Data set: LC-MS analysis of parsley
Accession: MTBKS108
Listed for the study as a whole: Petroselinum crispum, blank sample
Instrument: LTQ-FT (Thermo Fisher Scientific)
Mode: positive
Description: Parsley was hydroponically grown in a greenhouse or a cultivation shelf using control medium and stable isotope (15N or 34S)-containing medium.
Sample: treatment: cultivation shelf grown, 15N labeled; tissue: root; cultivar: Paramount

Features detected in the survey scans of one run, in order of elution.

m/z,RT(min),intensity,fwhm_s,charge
686.245,13.05,2.3e4,26,-
342.140,13.12,9.4e4,19,1
687.175,13.12,9.1e4,26,1
666.246,13.12,3.5e4,26,-
473.164,13.12,1.7e4,26,-
423.091,13.12,1.5e4,31,-
849.229,13.15,2.2e4,26,1
593.194,13.15,2.0e4,17,1
549.230,13.19,8.1e4,10,1
685.252,13.19,6.9e4,15,1
684.257,13.19,5.8e4,21,1
867.240,13.19,4.1e4,17,1
505.203,13.19,2.6e4,17,1
653.228,13.19,2.4e4,15,1
594.262,13.19,1.8e4,13,1
1029.295,13.19,1.6e4,31,1
847.309,13.19,1.6e4,31,1
702.267,13.22,9.0e4,53,-
846.311,13.22,1.5e4,17,-
1065.313,13.26,2.3e4,42,1
1026.375,13.26,1.4e4,24,-
1047.304,13.29,2.9e4,24,-
865.319,13.29,2.4e4,30,1
864.321,13.29,2.0e4,24,-
1044.384,13.29,1.7e4,60,-
1027.375,13.29,1.7e4,26,1
653.240,13.33,9.3e4,13,1
527.159,13.33,2.6e4,22,1
885.250,13.33,2.6e4,24,-
607.172,13.40,3.0e4,16,1
193.071,13.40,1.5e4,16,-
263.017,13.44,4.4e4,9,-
783.217,13.48,5.9e4,34,1
883.258,13.48,2.1e4,29,2
738.151,13.52,3.7e4,30,1
712.199,13.52,3.7e4,27,1
541.142,13.52,3.0e4,27,2
461.200,13.56,1.8e4,14,1
477.159,13.60,2.2e4,42,-
243.084,13.60,1.4e4,21,-
712.701,13.60,1.4e4,32,1
607.198,13.60,1.4e4,14,1
519.218,13.64,1.8e4,11,-
275.079,13.64,1.5e4,11,-
242.087,13.64,1.3e4,23,-
193.070,13.75,2.9e4,9,-
479.156,13.75,1.7e4,11,1
397.057,13.79,2.3e4,9,-
607.117,13.79,2.1e4,11,1
743.203,13.79,1.9e4,9,-
606.109,13.79,1.5e4,9,-
522.203,13.82,8.9e4,9,-
523.200,13.82,8.2e4,9,1
193.071,13.82,6.9e4,6,-
653.239,13.82,5.5e4,9,-
249.037,13.82,4.5e4,11,-
385.134,13.82,2.9e4,12,-
419.131,13.82,2.8e4,10,-
885.247,13.82,2.4e4,9,-
865.315,13.82,1.9e4,7,-
513.122,13.82,1.9e4,32,1
311.123,13.82,1.7e4,12,-
864.319,13.82,1.6e4,7,-
638.214,13.86,7.4e4,7,-
645.164,13.86,4.4e4,7,-
662.214,13.86,2.7e4,7,-
624.235,13.86,2.6e4,7,-
625.232,13.86,2.3e4,12,-
475.166,13.86,1.5e4,10,-
623.252,13.89,9.4e4,9,1
670.099,13.89,8.4e4,7,-
639.210,13.89,6.4e4,9,1
815.251,13.89,4.5e4,7,1
620.165,13.89,4.4e4,7,2
481.132,13.89,4.0e4,16,-
353.056,13.89,3.8e4,7,-
355.137,13.89,3.4e4,5,-
307.165,13.89,3.2e4,7,-
683.143,13.89,3.2e4,9,-
473.200,13.89,3.0e4,13,1
336.052,13.89,2.9e4,5,-
581.506,13.89,2.5e4,7,-
663.211,13.89,2.4e4,11,-
303.037,13.89,2.4e4,13,-
409.150,13.89,2.2e4,7,-
526.128,13.89,2.1e4,11,-
751.263,13.89,2.0e4,5,-
471.119,13.89,1.9e4,7,-
365.170,13.89,1.8e4,9,-
369.152,13.89,1.7e4,14,-
480.379,13.89,1.7e4,11,-
279.097,13.89,1.6e4,7,-
333.084,13.89,1.5e4,12,-
763.263,13.92,8.8e4,7,1
441.173,13.92,8.6e4,7,-
931.262,13.92,8.5e4,7,1
725.284,13.92,7.7e4,7,1
547.200,13.92,7.5e4,7,-
401.178,13.92,7.3e4,7,-
618.144,13.92,7.2e4,7,-
